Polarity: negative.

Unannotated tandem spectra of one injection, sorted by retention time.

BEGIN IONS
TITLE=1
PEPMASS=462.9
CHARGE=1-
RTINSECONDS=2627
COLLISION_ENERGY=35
161.0 3
163.0 3
218.9 9
220.2 4
221.0 6
395.1 7
402.9 13
403.9 15
404.8 100
405.9 18
415.8 4
416.8 3
417.8 3
END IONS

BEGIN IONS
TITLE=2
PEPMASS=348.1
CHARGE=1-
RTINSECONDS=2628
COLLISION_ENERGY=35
207.0 92
208.1 4
278.9 7
281.1 2
290.8 36
304.0 100
305.1 6
END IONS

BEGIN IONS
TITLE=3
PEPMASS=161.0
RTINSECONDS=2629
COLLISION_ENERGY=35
97.3 7
100.9 4
113.0 5
116.0 4
125.0 78
126.9 11
131.2 7
143.1 8
144.7 3
161.0 100
END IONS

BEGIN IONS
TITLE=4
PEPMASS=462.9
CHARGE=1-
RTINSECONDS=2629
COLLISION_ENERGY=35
161.0 3
163.0 3
218.9 5
220.0 3
220.9 6
394.9 5
403.0 3
404.0 18
404.8 100
405.8 14
415.8 2
END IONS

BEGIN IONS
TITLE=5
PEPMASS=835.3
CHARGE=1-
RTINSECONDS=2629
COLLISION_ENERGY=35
589.9 4
590.9 4
592.0 6
599.3 63
600.5 27
623.1 5
641.2 59
642.2 4
654.9 4
673.1 95
674.2 5
765.5 7
766.6 6
786.8 3
787.8 6
789.0 4
803.0 100
804.1 7
END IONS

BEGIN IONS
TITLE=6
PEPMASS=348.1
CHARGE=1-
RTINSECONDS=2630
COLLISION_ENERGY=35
207.0 100
208.1 4
279.0 5
281.1 2
290.8 36
304.0 97
304.9 5
END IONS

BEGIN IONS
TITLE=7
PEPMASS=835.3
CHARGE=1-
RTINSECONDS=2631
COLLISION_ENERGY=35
589.8 5
592.1 7
599.4 54
600.4 16
601.4 4
623.1 2
641.1 57
641.9 4
654.9 6
673.1 100
673.9 6
715.1 2
766.4 6
787.6 4
788.8 4
800.8 3
803.0 88
804.1 6
END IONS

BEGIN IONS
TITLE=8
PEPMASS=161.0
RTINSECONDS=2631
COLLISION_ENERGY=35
115.8 6
116.8 11
125.0 66
125.9 3
161.0 100
END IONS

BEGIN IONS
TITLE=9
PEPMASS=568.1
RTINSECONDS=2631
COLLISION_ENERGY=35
207.0 16
219.1 2
304.1 16
305.1 3
324.8 3
347.8 100
348.8 5
432.7 4
498.6 4
499.7 4
500.6 12
504.8 3
506.0 2
508.8 2
510.9 3
520.8 4
521.9 6
549.3 5
END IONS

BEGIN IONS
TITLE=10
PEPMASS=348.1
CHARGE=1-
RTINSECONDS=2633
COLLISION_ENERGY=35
207.0 91
208.1 4
278.8 6
281.0 3
290.9 39
304.0 100
305.1 9
END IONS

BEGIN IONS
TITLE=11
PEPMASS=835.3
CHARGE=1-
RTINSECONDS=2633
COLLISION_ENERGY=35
589.8 3
591.8 2
599.3 54
600.3 18
623.1 3
641.2 56
642.1 4
673.1 100
674.2 7
683.1 3
715.1 3
765.3 3
766.7 3
788.7 5
789.9 3
802.3 6
803.1 71
804.1 4
END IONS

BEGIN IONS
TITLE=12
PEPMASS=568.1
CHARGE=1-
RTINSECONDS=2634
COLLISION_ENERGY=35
207.0 20
219.0 3
304.1 15
322.7 4
347.8 100
432.8 2
482.9 3
498.5 9
500.1 3
500.8 9
508.4 5
509.3 3
510.7 7
519.9 3
520.7 3
521.8 13
522.9 4
524.7 4
END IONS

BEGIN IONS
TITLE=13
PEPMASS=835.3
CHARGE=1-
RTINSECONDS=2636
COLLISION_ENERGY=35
589.9 3
592.1 4
599.3 63
600.3 18
601.3 7
641.0 44
641.7 3
655.1 6
673.2 100
674.3 5
765.8 4
766.7 5
787.0 3
788.6 3
789.6 5
802.5 6
803.1 77
804.2 5
END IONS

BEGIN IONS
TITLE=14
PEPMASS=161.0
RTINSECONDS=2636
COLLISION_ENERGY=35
70.8 2
73.2 2
86.8 3
96.8 3
106.8 3
115.0 4
115.9 5
120.9 3
124.9 55
125.6 3
127.0 9
129.0 5
143.1 5
160.9 100
END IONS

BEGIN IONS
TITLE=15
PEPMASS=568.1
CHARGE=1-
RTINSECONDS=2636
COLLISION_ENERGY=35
207.0 23
304.1 19
323.0 4
325.0 3
347.8 100
430.7 3
484.0 4
484.6 3
498.8 6
499.7 5
500.7 10
508.3 4
508.9 5
510.6 6
520.8 5
521.8 10
523.1 6
549.6 4
END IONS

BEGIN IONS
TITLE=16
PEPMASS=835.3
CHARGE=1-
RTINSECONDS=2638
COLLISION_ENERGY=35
589.9 6
592.0 10
599.2 100
600.4 39
623.1 6
641.1 56
672.3 4
673.1 93
674.1 5
712.7 4
715.3 4
765.1 4
766.7 9
767.6 4
788.9 5
801.2 7
803.0 87
804.0 8
END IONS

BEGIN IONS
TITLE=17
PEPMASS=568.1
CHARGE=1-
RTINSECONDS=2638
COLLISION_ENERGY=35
207.0 24
218.8 6
304.0 23
322.9 5
324.9 3
326.9 3
347.8 100
405.6 4
432.8 5
484.8 3
498.9 3
500.5 9
508.8 3
521.0 10
522.1 7
523.2 5
524.7 4
549.2 5
END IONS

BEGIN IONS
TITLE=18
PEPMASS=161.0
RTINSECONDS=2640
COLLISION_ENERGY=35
89.0 4
115.9 5
116.9 3
124.9 69
126.0 8
131.0 17
141.8 5
144.8 6
161.0 100
END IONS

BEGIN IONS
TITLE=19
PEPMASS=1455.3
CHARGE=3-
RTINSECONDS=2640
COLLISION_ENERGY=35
1401.6 25
1404.3 25
1410.2 32
1412.7 27
1413.5 38
1415.8 37
1416.5 84
1417.4 56
1418.3 32
1421.9 45
1422.7 77
1426.2 43
1427.2 82
1428.1 100
1429.1 44
1432.5 73
1433.7 92
1434.6 37
END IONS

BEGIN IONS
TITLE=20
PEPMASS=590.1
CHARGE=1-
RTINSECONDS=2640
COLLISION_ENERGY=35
207.0 80
304.1 80
305.1 24
448.8 97
449.7 19
452.5 19
454.9 15
462.9 13
520.4 14
521.0 16
522.2 32
523.0 92
531.9 100
532.9 24
542.8 18
543.7 25
545.3 21
567.3 40
END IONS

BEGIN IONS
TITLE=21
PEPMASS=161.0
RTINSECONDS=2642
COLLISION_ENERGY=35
59.1 7
70.9 4
114.8 6
116.1 3
117.0 3
124.8 64
131.0 6
134.0 4
160.9 100
END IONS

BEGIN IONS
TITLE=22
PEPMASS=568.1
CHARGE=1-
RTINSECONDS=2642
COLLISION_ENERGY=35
206.9 23
218.9 5
304.0 18
323.0 4
324.9 6
347.9 100
405.3 3
430.5 4
432.4 5
499.0 5
500.1 9
500.8 9
508.8 5
510.9 9
520.9 6
522.0 9
522.9 6
524.7 3
END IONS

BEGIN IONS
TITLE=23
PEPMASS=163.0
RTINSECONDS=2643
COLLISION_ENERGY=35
119.4 4
124.9 46
126.1 7
126.9 16
162.9 100
END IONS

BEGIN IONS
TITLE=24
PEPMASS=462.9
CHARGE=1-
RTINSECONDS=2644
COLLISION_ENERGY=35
218.9 4
220.9 6
394.8 7
402.8 6
403.8 11
404.8 100
405.8 12
415.8 3
416.9 3
END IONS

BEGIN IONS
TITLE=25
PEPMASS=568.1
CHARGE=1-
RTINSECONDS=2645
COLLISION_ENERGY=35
206.9 32
304.0 20
326.8 2
347.3 9
347.9 100
349.0 6
415.8 2
432.8 3
498.8 2
500.8 20
507.3 2
508.8 10
510.8 5
520.5 3
521.2 3
521.9 9
522.8 5
548.5 2
END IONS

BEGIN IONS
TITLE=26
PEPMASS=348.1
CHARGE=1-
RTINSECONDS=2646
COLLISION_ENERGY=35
206.9 91
208.1 3
278.8 6
281.0 3
290.9 36
304.0 100
305.1 6
END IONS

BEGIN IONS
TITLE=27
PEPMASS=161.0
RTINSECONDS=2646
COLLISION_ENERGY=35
72.7 5
91.2 3
124.9 33
125.9 9
127.4 3
131.3 6
133.0 2
134.3 3
142.1 4
161.0 100
END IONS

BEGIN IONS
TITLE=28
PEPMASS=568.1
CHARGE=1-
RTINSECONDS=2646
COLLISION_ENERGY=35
207.0 19
219.0 3
304.2 8
322.9 5
324.9 4
347.8 100
348.8 3
405.3 4
433.0 4
484.5 2
498.8 3
500.8 8
508.6 4
521.1 6
522.0 5
547.9 3
549.2 3
550.0 3
END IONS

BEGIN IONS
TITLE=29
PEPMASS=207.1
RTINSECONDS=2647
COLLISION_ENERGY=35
74.0 22
134.1 5
138.8 4
161.0 30
162.3 5
163.1 7
163.9 5
173.0 100
174.1 14
189.0 4
190.1 2
END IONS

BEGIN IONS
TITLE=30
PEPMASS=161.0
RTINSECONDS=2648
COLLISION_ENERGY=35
87.9 3
93.0 3
96.9 5
112.9 4
115.9 5
116.9 14
124.9 46
132.1 4
132.9 5
144.1 4
160.9 100
END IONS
